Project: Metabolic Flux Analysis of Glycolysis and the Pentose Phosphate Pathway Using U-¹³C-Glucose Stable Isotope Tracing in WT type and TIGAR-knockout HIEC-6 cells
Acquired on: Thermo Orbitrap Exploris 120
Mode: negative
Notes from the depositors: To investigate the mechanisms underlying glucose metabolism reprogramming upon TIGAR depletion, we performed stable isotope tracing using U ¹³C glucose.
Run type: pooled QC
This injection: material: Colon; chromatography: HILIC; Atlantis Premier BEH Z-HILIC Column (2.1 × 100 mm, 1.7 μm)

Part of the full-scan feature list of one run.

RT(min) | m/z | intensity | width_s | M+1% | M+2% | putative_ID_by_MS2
4.06 | 124.007 | 1.2e7 | 3 | - | - | C2H7NO3S [M-H]-
4.06 | 206.010 | 4.2e6 | 3 | - | - |
4.06 | 698.028 | 3.2e6 | 3 | - | - |
4.06 | 452.019 | 3.1e6 | 3 | - | - |
4.06 | 616.025 | 3.0e6 | 3 | - | - |
4.06 | 534.023 | 2.3e6 | 3 | - | - |
4.06 | 97.672 | 2.3e6 | 9 | - | - |
4.06 | 1043.551 | 1.5e6 | 8 | - | - |
4.06 | 252.047 | 1.5e6 | 3 | - | - |
4.07 | 223.020 | 1.5e8 | 14 | - | - |
4.07 | 388.029 | 4.0e7 | 13 | 21 | - |
4.07 | 307.027 | 6.6e6 | 14 | - | - |
4.07 | 416.052 | 4.9e6 | 3 | - | - |
4.07 | 170.043 | 4.6e6 | 3 | - | - |
4.07 | 662.062 | 4.3e6 | 3 | - | - |
4.07 | 580.059 | 4.1e6 | 3 | - | - |
4.07 | 744.064 | 4.0e6 | 3 | 25 | - |
4.07 | 334.049 | 3.7e6 | 2 | - | - |
4.07 | 780.031 | 2.6e6 | 2 | - | - |
4.07 | 370.016 | 2.1e6 | 3 | - | - |
4.07 | 862.033 | 1.6e6 | 2 | - | - |
4.07 | 468.985 | 1.5e6 | 5 | - | - |
4.07 | 141.017 | 3.9e8 | 12 | 0 | - |
4.07 | 798.045 | 2.1e7 | 12 | - | - |
4.07 | 142.020 | 1.9e7 | 15 | - | - |
4.07 | 880.048 | 1.2e7 | 11 | - | - |
4.07 | 471.034 | 8.8e6 | 12 | - | - |
4.07 | 88.040 | 5.0e6 | 3 | - | - |
4.07 | 1002.550 | 4.0e6 | 7 | - | - |
4.07 | 498.055 | 3.2e6 | 3 | - | - |
4.07 | 826.068 | 2.2e6 | 2 | - | - |
4.08 | 634.038 | 4.5e7 | 12 | - | - |
4.08 | 70.449 | 2.2e6 | 12 | - | - |
4.08 | 373.011 | 1.3e6 | 11 | - | - |
4.11 | 554.040 | 1.9e6 | 11 | - | - |
4.11 | 291.007 | 1.3e6 | 14 | - | - |
4.12 | 120.032 | 3.9e6 | 7 | - | - |
4.12 | 74.025 | 4.1e6 | 3 | - | - |
4.12 | 856.079 | 2.7e6 | 5 | 20 | - |
4.13 | 118.051 | 3.1e7 | 3 | 5 | - |
4.13 | 200.054 | 2.3e7 | 4 | 8 | 3 |
4.13 | 446.063 | 1.2e7 | 3 | 16 | - |
4.13 | 528.066 | 1.1e7 | 4 | 17 | - |
4.13 | 610.069 | 9.0e6 | 4 | 17 | - |
4.13 | 692.072 | 7.7e6 | 3 | 27 | - |
4.13 | 259.091 | 7.4e6 | 3 | - | - |
4.13 | 774.075 | 6.0e6 | 4 | 29 | - |
4.13 | 282.057 | 5.3e6 | 3 | - | - |
4.13 | 938.080 | 2.1e6 | 3 | - | - |
4.13 | 93.021 | 2.0e6 | 6 | - | - |
4.14 | 364.060 | 8.2e6 | 3 | 11 | - |
4.14 | 973.027 | 1.8e6 | 9 | - | - |
4.14 | 1014.030 | 1.8e6 | 12 | - | - |
4.16 | 141.023 | 3.4e6 | 15 | - | - |
4.16 | 738.999 | 3.4e6 | 16 | 27 | - |
4.17 | 118.051 | 1.4e7 | 4 | - | - |
4.17 | 903.005 | 4.0e6 | 16 | - | - |
4.17 | 550.988 | 1.3e6 | 6 | - | - |
4.17 | 932.026 | 1.3e6 | 7 | 80 | - |
4.19 | 656.996 | 3.0e6 | 19 | - | - |
4.19 | 305.005 | 1.5e6 | 3 | - | - |
4.21 | 821.002 | 4.0e6 | 16 | - | - |
4.21 | 985.008 | 3.7e6 | 16 | - | - |
4.23 | 108.012 | 2.7e6 | 3 | - | - |
4.23 | 600.030 | 2.2e6 | 3 | - | - |
4.23 | 354.022 | 2.0e6 | 3 | - | - |
4.23 | 764.037 | 1.5e6 | 3 | - | - |
4.24 | 436.025 | 2.6e6 | 2 | - | - |
4.24 | 190.016 | 2.6e6 | 3 | - | - |
4.24 | 518.027 | 2.0e6 | 3 | - | - |
4.24 | 682.034 | 1.6e6 | 3 | - | - |
4.26 | 480.984 | 1.4e6 | 9 | - | - |
4.26 | 509.021 | 1.2e6 | 18 | - | - |
4.27 | 574.993 | 2.0e6 | 20 | - | - |
4.27 | 482.984 | 1.2e6 | 9 | - | - |
4.27 | 563.986 | 1.2e6 | 11 | - | - |
4.29 | 120.032 | 3.1e6 | 2 | - | - |
4.29 | 93.021 | 1.6e6 | 2 | - | - |
4.30 | 341.109 | 4.1e6 | 3 | 16 | - |
4.30 | 423.112 | 1.3e6 | 3 | 16 | - |
4.36 | 234.976 | 2.8e6 | 14 | - | - |
4.37 | 235.974 | 4.8e6 | 18 | - | - |
4.37 | 246.042 | 3.9e6 | 6 | 8 | 4 |
4.38 | 164.039 | 4.3e6 | 5 | 6 | 4 |
4.45 | 74.025 | 1.0e7 | 1 | 4 | 1 |
4.46 | 156.028 | 3.2e6 | 2 | 4 | - |
4.46 | 196.994 | 1.7e6 | 2 | - | - |
4.46 | 221.031 | 1.3e6 | 2 | - | - |
4.47 | 74.025 | 1.9e7 | 2 | 2 | 1 |
4.47 | 116.929 | 5.1e6 | 4 | - | - |
4.47 | 118.051 | 4.5e6 | 3 | 5 | - |
4.47 | 154.947 | 2.6e6 | 2 | - | - |
4.47 | 194.906 | 2.4e6 | 4 | - | - |
4.47 | 171.039 | 2.3e6 | 2 | - | - |
4.47 | 172.958 | 1.6e6 | 2 | - | - |
4.48 | 242.076 | 7.1e6 | 2 | 8 | - |
4.48 | 88.040 | 1.4e6 | 3 | - | - | C3H6NO2-
4.48 | 230.039 | 1.0e7 | 2 | 6 | 2 |
4.48 | 286.102 | 5.4e6 | 2 | 9 | - |
4.48 | 245.043 | 3.5e6 | 2 | - | - | C6H14O8P-
4.48 | 487.178 | 1.4e6 | 2 | 26 | - |
4.49 | 227.065 | 5.2e6 | 6 | - | - |
4.49 | 120.032 | 2.5e6 | 1 | 4 | - |
4.49 | 167.044 | 2.1e6 | 6 | - | - | C5H8N2NaO3-
4.49 | 93.021 | 1.3e6 | 2 | - | - |
4.50 | 145.062 | 2.0e8 | 3 | 6 | 1 | C5H9N2O3-
4.50 | 313.113 | 9.1e7 | 4 | 11 | 2 |
4.50 | 127.051 | 4.8e7 | 3 | 5 | - |
4.50 | 128.035 | 1.3e7 | 3 | 5 | - |
4.50 | 109.041 | 8.6e6 | 3 | 7 | - | C5H5N2O-
4.50 | 481.164 | 3.9e6 | 2 | 20 | - |
4.50 | 202.079 | 3.9e6 | 4 | 10 | - |
4.50 | 649.215 | 2.4e6 | 2 | 27 | - |
4.50 | 203.087 | 2.3e6 | 4 | - | - |
4.50 | 100.934 | 1.9e6 | 3 | - | - |
4.50 | 101.072 | 1.6e6 | 3 | - | - |
4.50 | 817.266 | 1.5e6 | 2 | 29 | - |
4.50 | 563.167 | 1.4e6 | 3 | 27 | - |
4.50 | 146.059 | 1.4e6 | 3 | 10 | - |
4.51 | 395.116 | 1.4e6 | 3 | 19 | - |
4.53 | 120.032 | 2.4e6 | 2 | - | - |
4.57 | 116.929 | 1.0e7 | 4 | - | - |
4.57 | 194.906 | 5.3e6 | 3 | - | - |
4.57 | 305.023 | 1.7e6 | 6 | - | - |
4.57 | 160.935 | 1.4e6 | 6 | - | - |
4.57 | 117.929 | 1.2e6 | 4 | 8 | - |
4.57 | 223.020 | 1.2e6 | 7 | - | - |
4.59 | 158.939 | 2.4e6 | 25 | - | - |
4.60 | 118.051 | 4.2e6 | 4 | 6 | - | C4H9NO3 [M-H]-
4.60 | 286.102 | 1.9e6 | 3 | - | - |
4.61 | 242.080 | 6.1e7 | 3 | 8 | 1 | C7H17NO6P-
4.61 | 316.117 | 1.9e7 | 3 | 12 | 2 |
4.61 | 154.062 | 3.5e6 | 5 | 6 | - | histidine, C6H9N3O2 [M-H]-
4.61 | 398.120 | 2.1e6 | 3 | 11 | - |
4.61 | 195.051 | 1.9e6 | 5 | 9 | - |
4.61 | 402.165 | 1.6e6 | 2 | 20 | - |
4.61 | 89.024 | 1.4e6 | 7 | - | - |
4.61 | 135.030 | 1.2e6 | 6 | 5 | 12 |
4.62 | 74.025 | 5.3e6 | 3 | - | - |
4.62 | 573.219 | 1.5e6 | 2 | 26 | 7 |
4.63 | 378.152 | 3.1e6 | 4 | 15 | 2 |
4.63 | 131.046 | 2.4e6 | 3 | - | - |
4.63 | 272.086 | 4.3e6 | 3 | 11 | 1 |
4.63 | 361.138 | 1.7e6 | 3 | 12 | - |
4.63 | 245.075 | 1.7e6 | 3 | 10 | - |
4.64 | 258.071 | 2.6e6 | 3 | 8 | - |
4.65 | 74.025 | 1.1e7 | 2 | 3 | - |
4.66 | 104.035 | 3.7e7 | 3 | 4 | 1 | C3H7NO3 [M-H]-
4.66 | 231.060 | 3.7e7 | 3 | 7 | 1 |
4.66 | 120.032 | 2.0e6 | 2 | 5 | - |
4.67 | 189.013 | 3.6e6 | 4 | 4 | 2 |
4.68 | 186.038 | 2.0e6 | 6 | 7 | - |
4.71 | 194.906 | 6.0e6 | 4 | - | - |
4.73 | 179.056 | 5.1e6 | 3 | 7 | - |
4.73 | 120.032 | 1.8e6 | 3 | - | - |
4.74 | 343.123 | 2.2e6 | 4 | 12 | - |
4.75 | 216.099 | 2.2e8 | 3 | 9 | 1 |
4.75 | 198.088 | 2.3e7 | 3 | 8 | 1 | C8H12N3O3-
4.75 | 455.187 | 1.6e7 | 3 | 20 | 4 |
4.75 | 154.099 | 4.8e6 | 3 | 10 | - | C7H12N3O-
4.75 | 202.079 | 3.6e6 | 3 | 10 | - |
4.75 | 172.109 | 3.5e6 | 3 | 8 | - | C7H14N3O2-
4.75 | 298.102 | 3.0e6 | 4 | 16 | - |
4.75 | 489.125 | 2.7e6 | 3 | 23 | 36 |
4.75 | 203.087 | 2.2e6 | 3 | - | - |
4.75 | 217.096 | 2.0e6 | 3 | - | - |
4.75 | 127.051 | 1.7e6 | 3 | 6 | - |
4.75 | 180.078 | 1.3e6 | 3 | 11 | - |
4.76 | 316.024 | 8.6e6 | 3 | 15 | 2 |
4.76 | 120.032 | 2.6e6 | 2 | - | - |
4.76 | 617.240 | 1.4e6 | 3 | 29 | - |
4.76 | 378.152 | 2.5e7 | 3 | 15 | 3 |
4.76 | 301.076 | 4.0e6 | 5 | 9 | 2 |
4.76 | 460.155 | 1.7e6 | 3 | 21 | - | C22H26N3O6S-
4.76 | 93.021 | 1.5e6 | 2 | - | - |
4.84 | 141.017 | 7.7e6 | 2 | - | - |
4.84 | 253.086 | 1.4e6 | 3 | 8 | 5 |
4.85 | 116.929 | 1.1e7 | 32 | - | - |
4.85 | 134.895 | 1.4e6 | 6 | - | - |
4.85 | 117.929 | 1.3e6 | 18 | 8 | - |
4.88 | 141.017 | 7.6e6 | 3 | - | - |
4.93 | 141.017 | 6.8e6 | 5 | - | - |
5.02 | 120.032 | 1.4e6 | 3 | - | - |
5.05 | 214.049 | 5.0e7 | 3 | 5 | 1 |
5.05 | 451.086 | 2.7e6 | 2 | 11 | 3 |
5.05 | 299.026 | 2.2e6 | 3 | 5 | 2 |
5.05 | 313.974 | 2.2e6 | 2 | 13 | - |
5.05 | 296.052 | 1.5e6 | 3 | 8 | - |
5.05 | 140.012 | 1.3e6 | 3 | - | - |
5.11 | 120.032 | 1.3e6 | 2 | 4 | - |
5.19 | 234.976 | 2.8e6 | 39 | - | - |
5.20 | 194.906 | 1.3e7 | 15 | - | - |
5.24 | 195.906 | 2.2e6 | 14 | - | - |
5.30 | 540.054 | 7.9e6 | 3 | 17 | 4 |
5.30 | 662.102 | 3.5e6 | 4 | 27 | 6 |
5.31 | 231.099 | 1.6e6 | 2 | 10 | - |
5.32 | 183.971 | 3.1e7 | 3 | 1 | 1 |
5.32 | 245.971 | 1.1e7 | 3 | - | - |
5.32 | 165.960 | 8.6e6 | 3 | 3 | 3 |
5.32 | 184.970 | 3.0e6 | 3 | 13 | - |
